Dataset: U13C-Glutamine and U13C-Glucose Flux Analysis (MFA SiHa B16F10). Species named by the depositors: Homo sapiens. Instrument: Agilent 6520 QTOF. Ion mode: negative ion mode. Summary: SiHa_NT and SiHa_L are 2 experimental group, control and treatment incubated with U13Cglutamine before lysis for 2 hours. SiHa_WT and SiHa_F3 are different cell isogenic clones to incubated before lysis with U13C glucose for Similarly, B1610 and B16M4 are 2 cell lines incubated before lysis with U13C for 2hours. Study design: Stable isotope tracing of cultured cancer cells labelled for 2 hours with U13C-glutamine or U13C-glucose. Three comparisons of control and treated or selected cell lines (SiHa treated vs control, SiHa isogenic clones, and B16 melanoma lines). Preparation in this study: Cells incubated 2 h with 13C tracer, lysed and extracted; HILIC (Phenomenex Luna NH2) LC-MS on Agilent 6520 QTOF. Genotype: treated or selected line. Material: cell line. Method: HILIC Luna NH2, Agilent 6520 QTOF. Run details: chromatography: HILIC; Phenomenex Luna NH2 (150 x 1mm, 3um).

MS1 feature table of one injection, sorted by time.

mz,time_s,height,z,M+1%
272.101,678,1.7e3,-,-
449.280,678,1.5e3,-,-
938.966,678,1.5e3,-,-
447.267,678,1.5e3,-,-
642.962,678,1.3e3,-,-
790.893,678,1.3e3,-,-
712.914,678,1.3e3,-,-
793.891,678,1.3e3,-,-
648.901,678,1.2e3,-,-
850.885,678,1.2e3,-,-
495.298,678,1.2e3,-,-
146.028,679,4.1e3,-,-
192.069,679,3.2e3,-,-
598.954,679,2.4e3,-,-
318.147,679,1.5e3,-,-
236.066,679,1.4e3,-,-
209.071,679,1.4e3,-,-
462.274,679,1.2e3,-,-
291.101,680,2.7e3,-,-
277.121,680,2.3e3,-,-
692.955,680,2.0e3,-,-
814.884,680,1.5e3,-,-
600.234,680,1.5e3,-,-
257.049,681,3.4e3,-,-
820.995,681,2.8e3,-,-
202.050,681,2.4e3,-,-
455.013,681,1.9e3,-,-
537.015,681,1.8e3,-,-
377.188,681,1.8e3,-,-
844.957,681,1.6e3,-,-
704.877,681,1.3e3,-,-
523.940,681,1.2e3,-,-
235.109,681,1.2e3,-,-
361.189,681,1.2e3,-,-
875.887,681,1.2e3,-,-
418.955,681,1.2e3,-,-
539.323,681,1.1e3,-,-
444.976,682,3.9e3,-,-
604.947,682,3.6e3,-,-
334.141,682,2.7e3,-,-
778.976,682,2.0e3,-,-
657.996,682,1.9e3,-,-
263.104,682,1.8e3,-,-
768.917,682,1.6e3,-,-
1038.898,682,1.3e3,-,-
535.324,682,1.2e3,1,54
699.384,682,1.1e3,-,-
586.997,683,3.8e3,-,-
411.990,683,3.0e3,-,-
448.261,683,2.7e3,-,-
291.009,683,1.8e3,-,-
519.327,683,1.8e3,-,-
494.999,683,1.6e3,-,-
286.104,683,1.5e3,-,-
902.981,683,1.5e3,-,-
505.998,683,1.4e3,-,-
622.886,683,1.3e3,-,-
476.285,683,1.2e3,-,-
852.874,683,1.2e3,-,-
798.919,683,1.2e3,-,-
726.854,683,1.1e3,-,-
389.308,684,1.8e3,-,-
630.944,684,1.6e3,-,-
491.295,684,1.5e3,-,-
447.270,684,1.4e3,-,-
432.260,684,1.4e3,-,-
898.869,684,1.4e3,-,-
664.880,684,1.3e3,-,-
794.908,684,1.3e3,-,-
896.885,684,1.2e3,-,-
680.953,685,3.5e3,-,-
696.984,685,3.4e3,-,-
591.013,685,2.8e3,-,-
668.997,685,2.6e3,1,32
856.961,685,2.0e3,-,-
220.065,685,2.0e3,-,-
234.080,685,1.7e3,-,-
463.275,685,1.6e3,-,-
982.997,685,1.3e3,-,-
477.288,685,1.3e3,-,-
848.819,685,1.2e3,-,-
177.035,686,3.0e3,-,-
224.022,686,2.6e3,-,-
732.886,686,2.0e3,1,53
475.300,686,1.7e3,-,-
704.866,686,1.6e3,-,-
533.318,686,1.4e3,-,-
336.961,686,1.3e3,-,-
392.289,686,1.3e3,-,-
730.901,686,1.2e3,-,-
174.057,687,2.5e3,-,-
208.071,687,2.3e3,-,-
956.932,687,2.2e3,-,-
198.968,687,1.7e3,-,-
650.888,687,1.7e3,-,-
232.927,687,1.7e3,-,-
739.991,687,1.5e3,-,-
461.285,687,1.5e3,-,-
528.963,687,1.3e3,-,-
493.308,687,1.3e3,-,-
